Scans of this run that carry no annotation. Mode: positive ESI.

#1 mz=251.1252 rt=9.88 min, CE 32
-----
251.1228 / 100.0
206.9806 / 95.7
236.9911 / 66.1
188.9692 / 64.8
218.9801 / 43.0
98.9847 / 18.8
161.0105 / 14.9
174.9536 / 12.5
84.9599 / 12.4
192.9655 / 10.9
-----

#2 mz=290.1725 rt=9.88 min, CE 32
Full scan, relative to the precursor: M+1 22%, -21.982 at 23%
-----
290.1726 / 100.0
218.8683 / 3.8
258.0563 / 2.5
192.0998 / 2.2
84.9598 / 1.9
230.9088 / 1.4
208.8833 / 1.3
272.1624 / 1.3
203.8850 / 1.1
275.8351 / 1.0
-----

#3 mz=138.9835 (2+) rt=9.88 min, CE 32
-----
139.0737 / 100.0
139.1133 / 57.4
-----

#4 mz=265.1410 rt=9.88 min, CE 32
-----
220.9957 / 100.0
233.1132 / 87.0
202.9853 / 77.4
237.9088 / 61.8
84.9597 / 61.4
251.0063 / 42.9
232.9968 / 37.6
220.9528 / 18.3
146.9747 / 18.2
251.9218 / 17.4
-----

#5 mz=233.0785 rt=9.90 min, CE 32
-----
201.0454 / 100.0
173.0486 / 84.0
233.0823 / 46.3
219.0220 / 42.9
84.9598 / 23.5
205.0124 / 22.0
155.0381 / 21.6
191.0589 / 18.6
189.0164 / 14.7
100.9912 / 9.9
-----

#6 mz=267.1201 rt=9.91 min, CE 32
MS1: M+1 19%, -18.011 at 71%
-----
84.9599 / 100.0
235.1311 / 80.8
120.8689 / 44.3
-----

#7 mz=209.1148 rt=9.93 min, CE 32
-----
84.9598 / 100.0
176.9837 / 95.5
209.1167 / 70.8
158.9738 / 27.9
132.9946 / 21.7
162.9922 / 19.4
130.9788 / 19.2
148.9905 / 16.7
114.9841 / 15.6
194.9950 / 13.8
-----

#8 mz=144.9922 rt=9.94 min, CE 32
-----
84.9598 / 100.0
99.0439 / 11.1
102.9702 / 9.6
98.9867 / 9.0
116.9983 / 5.8
100.9581 / 3.4
88.0757 / 3.2
143.1177 / 2.9
71.9518 / 2.8
127.0390 / 2.8
-----

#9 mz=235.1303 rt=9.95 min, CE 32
-----
235.1335 / 100.0
84.9601 / 19.6
207.0551 / 13.6
189.0444 / 12.6
188.9695 / 10.4
179.1079 / 8.0
220.9910 / 8.0
220.9051 / 7.9
202.8979 / 7.3
170.9578 / 7.2
-----

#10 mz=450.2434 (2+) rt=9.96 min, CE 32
-----
450.2431 / 100.0
877.4991 / 6.4
419.8509 / 3.1
303.8042 / 2.7
878.5100 / 2.2
291.8076 / 2.2
307.8044 / 2.1
203.8793 / 1.9
218.8659 / 1.5
112.5510 / 1.4
-----

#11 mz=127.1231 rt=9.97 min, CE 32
-----
113.0190 / 100.0
95.0085 / 17.9
99.0033 / 12.8
84.0810 / 6.1
80.9926 / 5.4
82.0644 / 4.3
100.0746 / 4.1
111.0221 / 3.2
127.1219 / 2.4
109.0248 / 2.4
-----

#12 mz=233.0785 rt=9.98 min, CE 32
-----
201.0455 / 100.0
173.0486 / 74.6
219.0222 / 39.4
233.0767 / 25.4
155.0386 / 23.4
84.9597 / 22.3
205.0105 / 19.1
191.0584 / 18.2
189.0164 / 15.4
187.0007 / 9.8
-----

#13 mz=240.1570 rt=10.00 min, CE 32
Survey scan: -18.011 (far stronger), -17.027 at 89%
-----
240.1588 / 100.0
222.1475 / 75.2
181.9155 / 45.0
105.0334 / 33.0
226.0464 / 22.8
104.9641 / 17.4
199.9306 / 10.8
90.9482 / 9.1
229.0062 / 8.9
225.9423 / 8.5
-----

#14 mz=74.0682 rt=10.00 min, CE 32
-----
56.0579 / 100.0
56.0498 / 95.8
57.0338 / 56.8
58.0653 / 27.7
59.0731 / 23.3
57.0449 / 10.6
-----

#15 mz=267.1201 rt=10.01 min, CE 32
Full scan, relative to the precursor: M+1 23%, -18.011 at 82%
-----
84.9598 / 100.0
235.1322 / 41.6
132.9316 / 41.3
178.8945 / 41.3
-----

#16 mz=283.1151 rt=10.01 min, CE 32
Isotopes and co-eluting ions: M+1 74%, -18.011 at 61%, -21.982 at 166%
-----
84.9597 / 100.0
251.0889 / 55.5
268.9846 / 47.5
95.0861 / 36.9
269.8903 / 36.1
255.8786 / 33.9
209.0801 / 33.8
241.0340 / 30.3
131.0917 / 28.8
89.1204 / 27.4
-----

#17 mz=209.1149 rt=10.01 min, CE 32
-----
84.9598 / 100.0
176.9840 / 87.1
209.1172 / 84.5
158.9733 / 28.7
130.9794 / 24.8
132.9951 / 21.0
148.9907 / 15.2
144.9800 / 14.0
90.9480 / 13.4
99.0807 / 12.5
-----

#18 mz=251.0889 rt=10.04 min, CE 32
-----
206.9792 / 100.0
188.9693 / 65.7
236.9918 / 64.4
218.9808 / 39.4
173.0114 / 22.7
137.0599 / 20.3
161.0121 / 18.4
191.1042 / 17.4
98.9847 / 15.4
84.9599 / 15.1
-----

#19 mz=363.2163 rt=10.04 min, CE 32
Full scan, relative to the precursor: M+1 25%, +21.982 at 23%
-----
363.2209 / 100.0
163.1118 / 39.8
267.1736 / 16.0
285.1821 / 12.7
145.1025 / 7.0
222.9001 / 6.7
84.9596 / 6.0
127.1022 / 5.3
-----

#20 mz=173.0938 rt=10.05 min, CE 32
-----
159.0132 / 100.0
141.0026 / 12.7
80.9451 / 8.9
156.9977 / 7.2
130.9820 / 6.7
112.9714 / 5.5
96.9628 / 5.1
98.9556 / 4.2
144.9977 / 3.9
94.9609 / 2.8
-----

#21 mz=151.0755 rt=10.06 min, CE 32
-----
104.9634 / 100.0
88.9685 / 68.5
86.9530 / 47.4
118.9790 / 35.2
72.9371 / 28.0
102.9478 / 20.3
56.9425 / 13.6
136.9895 / 10.3
74.9526 / 9.8
90.9480 / 8.8
-----

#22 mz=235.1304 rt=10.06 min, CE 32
-----
235.1329 / 100.0
84.9594 / 18.3
207.0534 / 17.8
189.0437 / 14.4
188.9700 / 11.3
145.0177 / 11.2
220.9874 / 11.1
206.9738 / 10.7
220.9052 / 10.3
170.9595 / 9.3
-----

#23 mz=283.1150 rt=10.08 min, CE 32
-----
84.9596 / 100.0
208.1306 / 95.5
251.0885 / 80.2
202.8801 / 28.3
80.9472 / 28.2
66.0988 / 26.0
-----

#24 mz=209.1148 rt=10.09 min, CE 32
-----
84.9598 / 100.0
176.9837 / 96.6
209.1169 / 62.7
158.9740 / 27.5
132.9957 / 25.5
130.9801 / 23.8
148.9908 / 22.9
162.9933 / 20.7
99.0806 / 14.5
114.9846 / 14.0
-----

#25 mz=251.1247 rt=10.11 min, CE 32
-----
251.1266 / 100.0
206.9803 / 70.0
188.9701 / 49.9
236.9898 / 45.1
218.9787 / 37.6
219.0519 / 24.4
173.0113 / 17.9
84.9601 / 13.5
174.9534 / 9.5
220.9972 / 8.9
-----

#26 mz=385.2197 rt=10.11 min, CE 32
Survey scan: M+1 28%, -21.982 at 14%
-----
385.2196 / 100.0
80.9473 / 3.3
110.8518 / 2.4
-----

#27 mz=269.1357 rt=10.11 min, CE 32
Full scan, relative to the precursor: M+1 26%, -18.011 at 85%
-----
269.1319 / 100.0
84.9596 / 42.2
251.1819 / 34.8
222.9016 / 26.0
237.0790 / 21.7
173.0480 / 18.0
225.1639 / 15.8
139.0743 / 15.3
109.1017 / 14.0
-----

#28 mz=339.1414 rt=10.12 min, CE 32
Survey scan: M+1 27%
-----
202.8739 / 100.0
304.9430 / 96.2
218.8670 / 95.1
310.9309 / 95.0
322.9528 / 85.5
209.0800 / 79.5
137.0561 / 66.7
220.8796 / 55.8
-----

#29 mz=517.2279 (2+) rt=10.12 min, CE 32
-----
110.0716 / 100.0
263.1371 / 36.5
86.0959 / 31.8
112.8216 / 12.2
705.2928 / 11.8
115.9764 / 11.1
82.7495 / 10.6
185.2900 / 10.4
140.6379 / 10.3
225.4902 / 9.5
-----

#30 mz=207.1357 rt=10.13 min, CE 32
-----
207.1376 / 100.0
178.9572 / 80.2
192.9704 / 79.7
84.9598 / 73.1
146.9680 / 70.2
146.9960 / 41.1
128.9568 / 33.0
99.0811 / 32.7
164.9784 / 31.8
160.9478 / 30.0
-----

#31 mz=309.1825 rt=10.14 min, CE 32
-----
309.1866 / 100.0
208.8831 / 21.7
262.8895 / 13.3
218.8696 / 12.0
190.8740 / 9.6
72.9373 / 6.8
236.8800 / 6.4
206.8678 / 5.6
191.8805 / 4.2
294.9613 / 3.6
-----

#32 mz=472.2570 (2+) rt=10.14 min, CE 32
-----
472.2569 / 100.0
921.5281 / 5.8
922.5095 / 2.7
458.0987 / 1.7
342.1252 / 1.6
252.7154 / 1.4
151.1538 / 1.4
-----

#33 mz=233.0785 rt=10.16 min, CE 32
-----
201.0454 / 100.0
173.0485 / 86.4
219.0203 / 38.4
155.0379 / 30.1
84.9598 / 25.9
233.0758 / 24.8
205.0114 / 21.7
189.0175 / 16.5
191.0585 / 15.5
99.0802 / 11.9
-----

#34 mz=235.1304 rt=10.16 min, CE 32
-----
235.1330 / 100.0
84.9595 / 18.7
189.0444 / 17.3
207.0546 / 13.2
220.9060 / 10.8
188.9698 / 10.3
202.8956 / 8.4
163.0279 / 8.2
179.1060 / 6.9
203.0569 / 6.8
-----

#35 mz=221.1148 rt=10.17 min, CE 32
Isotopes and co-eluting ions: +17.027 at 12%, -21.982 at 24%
-----
221.1148 / 100.0
163.0056 / 26.3
84.9596 / 24.9
161.0122 / 16.2
175.0056 / 16.1
207.0133 / 11.6
90.9760 / 11.3
144.9949 / 9.3
132.9576 / 5.6
118.9807 / 5.2
-----

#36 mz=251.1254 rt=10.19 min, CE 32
-----
251.1260 / 100.0
206.9801 / 37.5
236.9917 / 26.8
188.9705 / 24.4
218.9790 / 18.1
84.9598 / 8.9
173.0104 / 8.5
161.0124 / 6.5
219.0541 / 5.7
80.9474 / 5.2
-----

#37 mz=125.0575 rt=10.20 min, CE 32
-----
111.0233 / 100.0
92.9010 / 33.9
108.9412 / 24.6
93.0126 / 22.2
110.9563 / 16.8
97.0074 / 12.6
92.9492 / 7.9
108.0442 / 7.9
78.9967 / 6.3
62.9356 / 4.4
-----

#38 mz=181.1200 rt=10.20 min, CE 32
-----
84.9597 / 100.0
116.9860 / 13.8
102.9478 / 8.5
102.9701 / 5.8
104.9635 / 5.2
134.9972 / 5.2
90.9479 / 4.8
89.9401 / 4.4
149.0247 / 4.1
105.9348 / 3.9
-----

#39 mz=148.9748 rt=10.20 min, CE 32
-----
84.9598 / 100.0
77.4976 / 7.0
99.3565 / 6.9
106.9905 / 6.8
90.2572 / 6.3
-----

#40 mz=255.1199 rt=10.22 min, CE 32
-----
240.9394 / 100.0
84.9599 / 69.8
241.0322 / 56.0
227.1286 / 47.2
227.0219 / 46.5
139.0745 / 42.9
196.9218 / 37.0
225.0431 / 31.6
223.0636 / 24.1
241.9543 / 22.0
-----

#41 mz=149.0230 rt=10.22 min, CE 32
-----
84.9599 / 100.0
149.0232 / 39.0
59.9047 / 7.3
-----

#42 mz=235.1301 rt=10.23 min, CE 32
-----
235.1322 / 100.0
84.9597 / 20.8
189.0443 / 15.1
207.0546 / 15.1
188.9673 / 15.0
220.9068 / 12.6
102.0561 / 6.7
170.9582 / 6.7
179.1073 / 6.5
203.0546 / 6.4
-----

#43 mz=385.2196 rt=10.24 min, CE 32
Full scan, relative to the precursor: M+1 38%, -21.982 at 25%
-----
385.2199 / 100.0
117.6794 / 2.1
63.2088 / 1.9
58.0254 / 1.8
199.4464 / 1.8
61.2929 / 1.7
183.5750 / 1.7
64.1380 / 1.5
-----

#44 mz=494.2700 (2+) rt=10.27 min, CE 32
-----
494.2701 / 100.0
965.5567 / 8.7
966.5482 / 2.9
328.8763 / 1.1
105.7563 / 1.0
305.5211 / 1.0
-----

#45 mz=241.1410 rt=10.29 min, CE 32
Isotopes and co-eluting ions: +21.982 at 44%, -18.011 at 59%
-----
183.9123 / 100.0
241.1431 / 72.1
209.1153 / 42.4
227.9378 / 35.7
201.9233 / 29.1
229.0021 / 25.2
105.0338 / 22.2
227.0271 / 17.0
182.9423 / 11.6
194.9743 / 10.9
-----

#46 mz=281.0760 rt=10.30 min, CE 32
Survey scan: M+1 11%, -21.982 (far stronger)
-----
281.0760 / 100.0
267.0674 / 1.8
237.0874 / 1.8
265.0217 / 1.2
208.8846 / 1.2
180.8863 / 1.1
266.9974 / 1.0
159.1180 / 1.0
253.8775 / 0.9
252.8782 / 0.9
-----

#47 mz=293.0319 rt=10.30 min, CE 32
-----
275.0585 / 100.0
279.0952 / 40.4
175.0420 / 37.6
239.0230 / 30.8
249.0396 / 28.6
56.9651 / 27.0
206.9949 / 24.2
220.8821 / 20.6
194.9960 / 18.8
193.0152 / 18.2
-----

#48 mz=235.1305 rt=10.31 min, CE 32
-----
235.1331 / 100.0
207.0526 / 24.0
84.9597 / 23.4
189.0454 / 21.5
220.9888 / 14.6
175.0762 / 14.1
220.9060 / 11.5
100.9910 / 10.3
56.9653 / 9.8
186.9242 / 8.7
-----

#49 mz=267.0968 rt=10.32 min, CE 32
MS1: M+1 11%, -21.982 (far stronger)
-----
267.0963 / 100.0
159.1165 / 1.7
235.1334 / 1.4
84.9592 / 1.2
232.1070 / 1.2
119.0849 / 1.1
223.1035 / 0.7
-----

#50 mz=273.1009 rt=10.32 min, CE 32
-----
258.9017 / 100.0
259.0869 / 84.4
220.8834 / 80.1
202.9121 / 75.2
218.8692 / 62.9
241.0760 / 49.7
273.1021 / 31.2
219.8769 / 30.8
230.9069 / 29.4
84.9598 / 27.4
-----

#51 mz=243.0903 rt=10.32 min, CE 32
-----
229.0753 / 100.0
211.0644 / 19.5
184.9123 / 15.2
196.9195 / 12.6
220.8840 / 12.6
202.8720 / 9.5
84.9595 / 8.9
199.0643 / 8.5
183.9124 / 8.4
228.9457 / 7.5
-----

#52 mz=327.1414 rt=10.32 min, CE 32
-----
137.0581 / 100.0
98.9847 / 71.6
208.9921 / 71.0
123.0425 / 70.7
121.0630 / 68.0
241.0187 / 59.4
197.0787 / 51.8
195.0115 / 42.6
196.9922 / 41.6
263.0405 / 41.5
-----

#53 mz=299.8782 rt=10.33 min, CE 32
-----
141.0914 / 100.0
285.8633 / 77.2
255.8599 / 75.8
211.1314 / 69.9
281.0435 / 28.5
159.1163 / 28.3
254.8452 / 24.9
282.0488 / 24.6
215.8547 / 24.4
269.8752 / 24.4
-----

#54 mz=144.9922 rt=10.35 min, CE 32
-----
84.9597 / 100.0
99.0440 / 11.8
98.9868 / 9.0
102.9702 / 8.4
116.9984 / 5.3
100.9579 / 4.0
117.0695 / 3.4
127.0386 / 3.3
88.0752 / 3.2
143.1176 / 2.6
-----

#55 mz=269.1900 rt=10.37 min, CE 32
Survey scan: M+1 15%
-----
269.1880 / 100.0
81.0701 / 27.8
251.1817 / 20.7
222.9002 / 19.7
84.9604 / 19.0
97.0646 / 15.9
173.0490 / 14.0
139.0735 / 11.4
240.9107 / 11.3
80.9479 / 10.6
-----

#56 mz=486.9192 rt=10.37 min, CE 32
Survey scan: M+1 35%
-----
203.8799 / 100.0
160.6205 / 95.6
-----

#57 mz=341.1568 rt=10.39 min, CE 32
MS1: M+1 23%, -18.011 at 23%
-----
123.0418 / 100.0
341.1615 / 96.6
137.0583 / 68.4
211.0938 / 52.9
121.0628 / 47.0
196.0697 / 22.2
208.9254 / 13.1
98.8942 / 12.5
-----

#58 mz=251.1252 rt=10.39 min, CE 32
-----
251.1246 / 100.0
206.9797 / 48.2
188.9685 / 30.4
236.9915 / 30.4
218.9797 / 22.3
173.0109 / 12.3
161.0103 / 12.3
80.9477 / 6.0
109.1016 / 6.0
219.0551 / 5.9
-----

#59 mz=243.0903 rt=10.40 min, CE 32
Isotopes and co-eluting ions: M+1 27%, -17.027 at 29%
-----
229.0751 / 100.0
211.0653 / 24.4
220.8858 / 20.7
184.9123 / 19.4
196.9208 / 18.3
84.9601 / 13.7
210.9378 / 9.7
183.9134 / 9.3
202.8745 / 9.2
229.0009 / 7.9
-----

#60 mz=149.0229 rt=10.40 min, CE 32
-----
84.9597 / 100.0
149.0238 / 41.5
106.9936 / 6.8
-----

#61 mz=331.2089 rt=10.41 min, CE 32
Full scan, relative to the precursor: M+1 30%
-----
331.2102 / 100.0
84.9598 / 2.5
98.9837 / 2.4
284.9276 / 2.3
222.9030 / 2.0
-----

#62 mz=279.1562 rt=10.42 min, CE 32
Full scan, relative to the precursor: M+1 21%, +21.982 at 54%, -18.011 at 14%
-----
149.0234 / 100.0
232.9246 / 49.7
221.1156 / 42.1
84.9600 / 35.1
208.8845 / 27.8
261.1497 / 22.2
80.9484 / 20.0
236.8773 / 19.3
233.0672 / 19.1
264.8737 / 17.6
-----

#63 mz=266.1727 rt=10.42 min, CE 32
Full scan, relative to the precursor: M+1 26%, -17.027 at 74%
-----
234.1470 / 100.0
266.1764 / 72.4
237.9082 / 52.5
251.9240 / 20.5
84.9598 / 20.5
219.8986 / 18.6
233.9102 / 7.6
143.8838 / 6.4
237.9539 / 6.3
221.9969 / 5.4
-----

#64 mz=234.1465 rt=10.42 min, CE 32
-----
234.1487 / 100.0
145.0491 / 39.6
202.0487 / 38.5
174.0531 / 16.8
84.9606 / 16.6
220.0305 / 13.5
142.9808 / 12.8
173.0509 / 10.0
165.9926 / 9.4
113.9588 / 8.1
-----

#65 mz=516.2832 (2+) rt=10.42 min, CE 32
-----
516.2836 / 100.0
1009.5748 / 9.9
1010.5766 / 3.7
755.8867 / 2.8
521.8997 / 2.7
187.7999 / 2.5
80.9468 / 2.2
-----

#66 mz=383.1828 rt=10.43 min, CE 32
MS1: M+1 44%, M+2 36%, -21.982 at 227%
-----
50.3942 / 100.0
-----

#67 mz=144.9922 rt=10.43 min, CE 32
-----
84.9598 / 100.0
99.0438 / 10.1
98.9870 / 9.8
102.9704 / 7.7
116.9980 / 5.2
100.9583 / 3.8
127.0386 / 3.4
143.1177 / 2.6
117.0696 / 2.5
88.0750 / 2.4
-----

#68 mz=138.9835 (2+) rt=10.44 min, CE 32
-----
76.5556 / 100.0
103.0371 / 78.8
-----

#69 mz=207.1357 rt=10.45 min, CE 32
-----
207.1370 / 100.0
178.9574 / 43.9
192.9694 / 43.0
146.9672 / 31.5
84.9595 / 31.2
146.9958 / 27.0
128.9572 / 20.6
99.0813 / 18.2
160.9470 / 17.4
165.0032 / 16.4
-----

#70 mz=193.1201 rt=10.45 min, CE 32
-----
84.9598 / 100.0
161.0122 / 97.3
193.1200 / 74.7
132.9576 / 53.7
179.0229 / 38.5
133.0174 / 31.0
72.9373 / 30.9
116.9623 / 30.8
160.9530 / 22.5
146.9680 / 22.3
-----

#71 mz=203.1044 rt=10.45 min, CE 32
-----
203.1048 / 100.0
84.9599 / 36.3
189.0061 / 18.3
110.9569 / 16.6
156.9617 / 16.1
108.9414 / 15.3
171.0633 / 7.0
129.1388 / 6.9
115.1318 / 6.9
138.9533 / 6.2
-----

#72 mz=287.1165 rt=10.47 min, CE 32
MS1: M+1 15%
-----
273.1017 / 100.0
255.0910 / 75.0
84.9598 / 67.9
237.0797 / 11.9
220.8828 / 9.0
287.1164 / 8.4
209.0850 / 8.2
135.1160 / 8.2
218.8671 / 6.6
258.8820 / 6.0
-----

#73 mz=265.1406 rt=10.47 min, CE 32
-----
265.1445 / 100.0
220.9942 / 59.6
84.9595 / 38.1
251.0069 / 28.1
237.9087 / 26.1
202.9845 / 24.0
232.9960 / 20.0
227.9513 / 16.9
208.8851 / 15.8
172.9732 / 12.3
-----

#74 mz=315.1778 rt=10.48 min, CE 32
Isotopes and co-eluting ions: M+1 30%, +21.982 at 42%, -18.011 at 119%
-----
315.1773 / 100.0
301.0571 / 14.0
302.0445 / 11.4
85.0279 / 8.8
84.9598 / 4.6
273.0979 / 3.0
242.9836 / 2.6
188.9185 / 2.6
255.0993 / 2.5
86.0322 / 2.5
-----

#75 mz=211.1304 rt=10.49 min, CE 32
-----
132.9799 / 100.0
178.9865 / 84.1
163.0001 / 68.2
104.9844 / 67.1
134.9962 / 60.9
196.9203 / 59.3
145.9666 / 56.6
127.9560 / 51.6
159.9824 / 47.2
84.9597 / 36.7
-----

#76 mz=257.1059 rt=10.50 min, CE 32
-----
243.0907 / 100.0
242.9299 / 42.1
225.0805 / 21.8
84.9597 / 16.3
224.9166 / 9.5
216.9144 / 7.3
213.0820 / 7.0
214.9333 / 6.3
198.9058 / 5.0
200.9216 / 5.0
-----

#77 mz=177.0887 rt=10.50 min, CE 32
-----
84.9598 / 100.0
100.9582 / 10.2
102.9703 / 6.9
144.9952 / 5.0
98.9864 / 4.8
130.9798 / 4.4
132.9956 / 4.3
163.0039 / 3.2
144.9521 / 3.1
114.9845 / 2.9
-----

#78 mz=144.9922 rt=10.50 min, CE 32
-----
84.9597 / 100.0
99.0441 / 9.3
98.9869 / 9.3
102.9705 / 8.9
116.9992 / 4.8
100.9581 / 4.4
88.0756 / 3.2
143.1169 / 2.5
56.9652 / 2.3
71.9515 / 2.3
-----

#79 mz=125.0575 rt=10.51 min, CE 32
-----
111.0235 / 100.0
92.9010 / 42.5
108.9413 / 26.7
110.9569 / 18.3
93.0125 / 17.8
97.0077 / 11.5
92.9486 / 8.4
125.0583 / 7.2
78.9971 / 5.5
108.0439 / 4.9
-----

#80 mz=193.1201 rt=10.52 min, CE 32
-----
84.9597 / 100.0
161.0122 / 98.7
193.1216 / 60.5
132.9577 / 50.7
116.9622 / 32.1
179.0231 / 31.2
133.0172 / 30.1
72.9374 / 27.1
160.9529 / 23.4
178.9643 / 19.9
-----

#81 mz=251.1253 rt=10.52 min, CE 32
-----
206.9817 / 100.0
236.9911 / 86.9
188.9704 / 64.9
218.9780 / 55.1
173.0111 / 27.0
161.0108 / 26.5
84.9599 / 19.1
192.9651 / 15.9
174.9553 / 14.8
98.9847 / 14.3
-----

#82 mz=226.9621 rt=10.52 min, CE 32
-----
84.9598 / 100.0
195.0991 / 87.5
212.9467 / 66.6
209.1160 / 54.2
90.9770 / 20.8
182.9912 / 15.1
213.0017 / 15.0
134.9589 / 14.8
180.9651 / 10.9
159.0145 / 10.0
-----

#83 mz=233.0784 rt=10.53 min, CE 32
-----
201.0458 / 100.0
173.0486 / 82.8
219.0293 / 33.9
155.0378 / 25.8
84.9598 / 23.4
205.0114 / 21.1
191.0591 / 16.4
233.0749 / 15.9
189.0174 / 13.7
99.0805 / 9.7
-----

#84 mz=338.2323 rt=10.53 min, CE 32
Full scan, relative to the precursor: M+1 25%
-----
85.0290 / 100.0
219.8689 / 59.5
218.8690 / 46.8
309.9045 / 35.9
220.8855 / 34.1
94.8974 / 26.0
-----

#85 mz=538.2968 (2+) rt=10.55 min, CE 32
-----
538.2971 / 100.0
1053.6119 / 10.2
1054.5994 / 4.5
166.0934 / 2.2
464.8498 / 2.2
-----

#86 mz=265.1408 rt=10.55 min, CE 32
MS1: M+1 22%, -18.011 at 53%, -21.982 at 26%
-----
265.1432 / 100.0
220.9942 / 43.7
84.9595 / 34.2
237.9079 / 27.2
202.9850 / 26.9
232.9975 / 22.4
251.0061 / 18.8
176.9026 / 12.9
190.9852 / 11.3
188.9722 / 10.8
-----

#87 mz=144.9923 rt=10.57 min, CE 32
-----
84.9598 / 100.0
99.0442 / 10.1
98.9865 / 9.3
102.9705 / 9.1
116.9978 / 5.6
100.9580 / 3.6
88.0752 / 3.2
143.1182 / 2.4
127.0390 / 2.3
71.9518 / 2.1
-----

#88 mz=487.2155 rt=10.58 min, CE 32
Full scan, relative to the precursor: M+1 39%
-----
487.2133 / 100.0
54.1318 / 3.2
128.1062 / 2.7
145.8089 / 2.2
62.5179 / 2.2
-----

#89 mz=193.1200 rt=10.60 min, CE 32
-----
84.9598 / 100.0
161.0121 / 90.5
132.9575 / 43.4
179.0228 / 33.2
133.0173 / 32.2
116.9623 / 32.0
72.9373 / 28.9
193.1222 / 27.1
160.9524 / 22.4
146.9678 / 21.8
-----

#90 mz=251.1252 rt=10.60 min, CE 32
-----
206.9803 / 100.0
236.9897 / 60.2
188.9701 / 58.1
218.9780 / 41.9
173.0107 / 28.7
161.0119 / 18.4
84.9602 / 17.5
174.9554 / 16.2
80.9480 / 14.4
191.0202 / 11.7
-----

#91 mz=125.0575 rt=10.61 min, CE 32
-----
111.0234 / 100.0
92.9013 / 37.0
108.9411 / 26.7
93.0126 / 20.3
110.9570 / 18.4
97.0074 / 12.7
78.9971 / 8.7
92.9493 / 7.9
108.0446 / 5.9
95.9335 / 5.3
-----

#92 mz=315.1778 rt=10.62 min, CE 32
-----
315.1762 / 100.0
301.0570 / 23.1
85.0285 / 21.4
84.9597 / 6.4
86.0320 / 5.7
256.1617 / 4.6
206.9286 / 4.6
285.0251 / 4.4
243.0759 / 4.3
283.0450 / 4.2
-----

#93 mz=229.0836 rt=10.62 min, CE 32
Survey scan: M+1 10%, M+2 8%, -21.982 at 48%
-----
229.0832 / 100.0
182.9377 / 15.4
196.9572 / 11.3
169.9255 / 10.4
204.9379 / 9.3
168.9253 / 9.1
214.9651 / 8.7
166.9462 / 8.2
84.9597 / 7.6
200.9531 / 7.4
-----

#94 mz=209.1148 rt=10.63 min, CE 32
-----
84.9599 / 100.0
176.9831 / 79.1
209.1170 / 55.4
144.9834 / 20.4
158.9746 / 19.5
132.9954 / 18.8
130.9795 / 18.2
148.9909 / 16.3
99.0809 / 14.6
162.9948 / 14.1
-----

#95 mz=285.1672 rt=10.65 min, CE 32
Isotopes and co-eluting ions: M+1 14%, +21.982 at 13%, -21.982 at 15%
-----
285.1682 / 100.0
84.9600 / 5.3
141.0887 / 3.4
256.8840 / 2.8
238.8715 / 2.5
-----

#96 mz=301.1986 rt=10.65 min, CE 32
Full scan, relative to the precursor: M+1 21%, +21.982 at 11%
-----
301.2017 / 100.0
175.0433 / 3.4
272.8565 / 3.3
193.0572 / 3.0
173.0500 / 2.8
287.8615 / 2.4
254.8477 / 2.4
218.8717 / 1.6
155.0393 / 1.5
-----

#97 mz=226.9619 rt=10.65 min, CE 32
-----
84.9597 / 100.0
212.9459 / 86.4
195.0998 / 75.7
209.1159 / 38.6
90.9766 / 22.8
134.9603 / 14.1
182.9887 / 13.0
212.9953 / 12.2
100.0757 / 9.9
159.0139 / 8.7
-----

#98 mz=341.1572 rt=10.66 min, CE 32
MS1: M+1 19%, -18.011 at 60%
-----
341.1580 / 100.0
137.0581 / 68.5
123.0422 / 64.7
119.1370 / 19.8
284.9788 / 18.1
74.9337 / 18.1
76.0753 / 17.9
-----

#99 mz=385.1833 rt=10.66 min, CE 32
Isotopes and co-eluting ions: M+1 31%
-----
123.0423 / 100.0
302.8050 / 89.5
215.8121 / 74.9
64.0908 / 60.3
-----

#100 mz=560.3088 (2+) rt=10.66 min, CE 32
-----
560.3094 / 100.0
1097.6097 / 7.0
1098.6171 / 6.5
80.9471 / 2.5
143.1319 / 2.4
167.5329 / 2.0
-----

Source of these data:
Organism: Homo sapiens
Mass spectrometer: Thermo Q Exactive HF-X Orbitrap
Run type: standard
Material: NIST SRM 1950 blood plasma
Run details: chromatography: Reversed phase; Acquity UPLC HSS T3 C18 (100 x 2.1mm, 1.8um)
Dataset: Sperm Environmental Epigenetics and Development Study (SEEDS)
Repository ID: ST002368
